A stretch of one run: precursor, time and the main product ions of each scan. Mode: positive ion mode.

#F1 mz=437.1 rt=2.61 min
111.0	8
119.0	8
121.1	8
147.0	10
147.0	23
150.1	9
175.0	13
185.0	8
187.0	11
190.0	9
193.4	10
223.0	8
223.0	9
241.2	8
247.0	10
265.1	9
270.1	8
275.1	100
276.1	9
279.9	9
287.0	11
299.1	8

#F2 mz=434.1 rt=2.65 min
98.6	4
123.4	4
147.0	10
165.1	10
171.0	6
175.0	12
185.0	7
188.9	4
197.0	12
205.5	5
215.0	5
228.0	4
231.1	5
243.3	5
247.1	7
265.0	4
275.1	100
285.0	4
296.0	4
334.9	4
372.5	5
433.9	5

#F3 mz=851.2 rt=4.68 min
147.0	5
155.1	4
187.0	5
193.0	5
197.0	12
215.0	5
231.1	5
257.0	5
275.1	25
377.1	6
419.1	12
437.1	33
438.1	7
455.1	7
599.2	100
600.2	31
601.2	10
602.2	5
617.2	5
618.2	5
689.2	6
851.2	37

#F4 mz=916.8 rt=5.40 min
143.1	22
302.1	20
533.1	14
696.3	15
769.3	16
790.0	16
817.7	15
834.8	15
861.8	14
862.1	14
862.4	24
891.7	14
894.8	30
895.1	28
895.4	36
896.1	29
897.1	16
911.4	16
916.4	100
916.8	87
916.9	15
917.1	75

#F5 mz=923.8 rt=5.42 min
392.1	3
454.0	5
561.4	3
566.0	4
660.2	3
678.0	4
692.4	3
708.1	3
770.1	4
790.0	12
889.4	3
902.4	4
903.4	4
913.1	4
921.9	4
922.0	100
922.1	9
923.4	9
923.7	6
924.0	6
924.1	4
924.1	9

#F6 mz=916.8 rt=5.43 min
218.2	20
265.7	18
510.5	20
676.7	18
718.0	18
753.7	19
755.1	21
792.3	18
857.7	20
862.1	18
866.9	23
894.6	19
894.7	37
895.1	30
895.3	20
895.8	29
895.8	20
914.2	19
916.4	100
916.8	70
916.9	22
917.1	50

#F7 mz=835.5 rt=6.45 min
106.1	2
147.1	2
169.0	4
175.0	3
185.3	3
187.1	3
201.7	2
238.4	3
301.0	2
328.1	2
329.1	4
333.3	2
334.1	3
346.8	2
347.1	100
348.1	16
545.3	3
637.7	2
682.3	3
722.2	2
835.3	2
835.4	24

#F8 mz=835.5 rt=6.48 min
114.2	4
120.1	4
130.4	3
162.1	4
186.1	5
191.7	4
207.7	3
217.2	4
237.0	5
268.2	4
275.1	4
347.1	100
348.1	22
349.1	7
350.1	4
445.5	4
507.2	4
659.1	4
671.7	4
688.2	4
804.4	4
835.4	28

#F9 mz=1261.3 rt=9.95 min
136.1	10
204.0	7
292.1	6
294.1	7
316.0	7
320.8	8
321.1	8
335.2	7
337.2	9
338.9	9
340.3	100
341.3	56
342.3	11
343.3	7
471.4	9
703.9	6
932.3	8
944.0	7
1022.5	7
1035.4	7
1108.1	6
1114.5	6

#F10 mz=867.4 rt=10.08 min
217.9	2
222.4	2
263.1	2
288.8	2
363.5	2
369.4	2
407.2	2
437.2	2
438.2	2
453.2	100
454.2	24
454.2	2
455.2	16
456.2	2
456.9	2
457.2	2
617.8	2
646.7	2
709.7	2
711.7	2
757.0	2
865.3	2

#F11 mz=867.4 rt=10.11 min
217.9	5
220.6	5
288.3	7
345.0	8
413.5	6
417.1	7
437.2	7
447.9	4
451.3	6
453.0	9
453.2	100
454.1	5
454.2	42
455.2	16
461.3	6
562.4	4
574.8	6
642.7	5
650.9	5
685.7	6
830.8	5
863.4	5

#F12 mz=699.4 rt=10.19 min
191.0	9
203.0	13
245.3	9
292.9	9
347.1	12
366.6	9
413.2	11
451.5	8
459.0	11
468.8	9
503.7	9
533.3	9
536.8	10
537.3	66
538.3	26
539.3	10
546.4	9
547.5	10
598.8	8
614.8	8
661.9	10
699.4	100

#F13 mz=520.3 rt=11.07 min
99.0	9
125.0	14
126.0	8
147.1	7
184.1	100
185.1	8
194.0	7
267.0	7
272.7	7
288.9	9
314.9	8
374.9	10
379.2	8
382.8	7
389.9	9
398.8	9
407.2	9
412.3	10
422.9	8
438.9	9
455.2	8
509.9	9

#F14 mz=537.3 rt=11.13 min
113.9	3
129.5	3
131.0	3
156.0	3
159.1	3
167.0	3
185.0	3
195.1	3
204.1	6
220.0	5
246.1	3
262.4	3
277.1	3
281.0	3
315.6	3
363.0	3
376.3	3
387.0	3
423.5	3
485.3	3
537.3	100
537.4	3

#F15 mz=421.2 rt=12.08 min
99.0	8
126.5	9
133.0	8
147.0	92
148.0	9
161.1	8
162.9	8
179.1	8
203.0	41
211.1	8
212.6	8
220.9	10
221.1	54
234.2	10
238.6	9
305.2	9
321.1	100
322.1	17
331.9	8
402.8	10
403.0	9
421.2	41

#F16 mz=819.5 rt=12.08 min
119.2	4
126.9	4
156.5	4
184.1	3
184.6	4
221.1	9
321.1	13
321.2	7
322.1	5
383.2	4
390.8	4
420.3	4
421.2	100
422.2	26
423.2	8
424.2	4
512.7	3
521.2	4
636.5	4
641.1	4
693.4	4
810.0	5

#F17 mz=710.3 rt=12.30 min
244.1	31
245.1	100
246.1	21
247.1	14
258.1	15
260.1	16
261.1	26
261.1	18
263.1	14
286.1	19
287.1	45
288.1	20
315.1	17
318.1	15
319.1	21
346.1	20
347.1	45
377.1	15
481.2	15
560.2	14
591.3	14
708.4	21

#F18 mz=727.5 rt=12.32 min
133.1	7
137.5	7
199.1	7
243.1	8
245.1	22
250.9	8
287.1	8
294.1	9
295.1	7
315.1	12
320.1	8
347.1	13
348.1	8
391.2	8
486.2	7
515.2	7
545.2	8
605.3	7
607.2	8
702.7	7
727.5	100
727.5	9

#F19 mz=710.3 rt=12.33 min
124.8	16
244.1	32
245.1	100
246.1	25
247.1	17
259.1	35
261.1	23
286.1	33
287.1	19
314.1	40
316.1	16
319.1	24
346.1	22
347.1	38
348.1	46
371.2	18
452.2	19
465.2	16
559.2	20
604.2	18
707.4	17
708.4	23

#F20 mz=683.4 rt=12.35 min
112.1	10
205.0	8
218.1	9
221.1	10
227.0	7
245.2	9
259.2	10
283.2	8
303.1	10
331.2	8
419.2	10
435.2	8
443.4	8
462.6	9
480.3	8
503.1	9
534.3	10
549.2	7
617.0	10
654.5	8
680.9	9
683.4	100

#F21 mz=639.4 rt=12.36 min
127.0	6
155.1	8
171.1	6
172.1	9
183.1	6
188.1	9
199.1	7
227.1	7
230.1	6
231.1	8
247.1	6
255.2	8
271.0	6
283.3	8
313.2	6
335.2	6
371.2	11
428.9	7
570.4	6
573.9	6
610.4	7
639.4	100

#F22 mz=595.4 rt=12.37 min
112.1	7
121.5	6
155.1	8
209.5	7
243.1	7
303.2	7
308.9	6
321.2	7
329.2	6
331.2	9
332.2	9
399.2	7
434.1	7
442.7	8
448.5	6
509.3	8
510.3	6
529.6	6
545.3	5
595.1	6
595.2	7
595.4	100

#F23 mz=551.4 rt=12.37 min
116.0	8
169.1	7
171.1	6
186.1	6
201.1	6
283.3	6
287.0	5
287.2	6
300.9	6
354.6	6
357.1	8
365.1	5
367.1	5
395.5	9
424.2	5
425.2	5
435.7	5
465.2	14
466.2	6
485.1	5
541.2	5
551.4	100

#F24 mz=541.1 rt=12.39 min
108.1	6
112.2	6
133.0	9
148.1	7
169.1	9
207.1	6
219.2	8
220.5	7
232.9	6
270.2	7
283.0	6
331.9	7
379.7	7
411.3	7
415.7	7
422.9	6
471.3	7
479.2	6
505.4	6
506.4	6
538.3	6
541.1	100

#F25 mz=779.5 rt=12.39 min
129.1	5
132.1	6
185.0	6
220.9	5
227.0	7
249.2	5
271.1	6
273.5	5
283.2	19
304.6	5
373.2	6
489.2	6
501.2	20
519.3	19
520.3	15
618.4	5
619.4	5
643.4	5
745.0	5
760.8	5
777.5	10
779.5	100

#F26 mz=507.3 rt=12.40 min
128.0	8
139.1	8
142.0	6
155.1	6
171.0	9
171.1	12
181.1	6
220.4	12
243.1	6
245.1	6
275.1	6
343.1	6
366.4	7
371.2	20
417.0	7
421.2	14
422.2	7
422.3	7
424.2	6
440.8	6
505.3	6
507.3	100

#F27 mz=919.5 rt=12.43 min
167.1	5
234.1	6
283.1	6
361.9	5
399.2	5
453.9	5
484.6	5
497.3	6
501.2	9
566.0	5
659.4	25
660.4	6
663.3	43
665.3	10
682.3	5
757.5	11
758.5	9
779.5	7
781.5	5
790.0	9
917.8	5
919.5	100

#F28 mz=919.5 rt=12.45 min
193.1	7
267.2	3
306.9	3
347.2	3
497.3	3
501.2	5
595.0	3
616.2	4
645.3	4
659.4	13
660.4	10
661.4	4
663.3	35
664.3	10
678.0	4
710.3	4
757.5	12
779.5	5
780.5	5
781.5	6
790.0	6
919.5	100

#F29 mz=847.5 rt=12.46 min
136.9	12
243.1	17
259.1	15
299.1	17
301.1	14
309.2	13
313.3	15
323.2	18
459.2	13
459.7	13
501.2	19
519.3	25
520.3	21
559.3	20
560.3	14
570.3	16
779.4	62
780.5	23
781.5	16
844.5	23
845.5	14
847.5	100

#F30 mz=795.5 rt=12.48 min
127.0	9
130.0	7
155.1	15
194.7	7
195.1	8
234.1	9
283.9	8
288.9	9
335.4	7
371.2	7
413.2	22
414.2	17
519.3	32
520.3	19
567.4	7
689.4	9
691.4	100
691.5	8
692.4	59
693.4	16
793.5	10
795.6	13

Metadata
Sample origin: Coussarea curvigemmia
MS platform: impact
Preparation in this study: Plant extracts analysed at 10x, 20x or 100x dilution by LC-MS/MS on a Bruker impact QTOF.
Material: plant extract
Dose: 10x dilution
Project: Psychotria Plant Extracts
Keywords: Psychotria, Plant
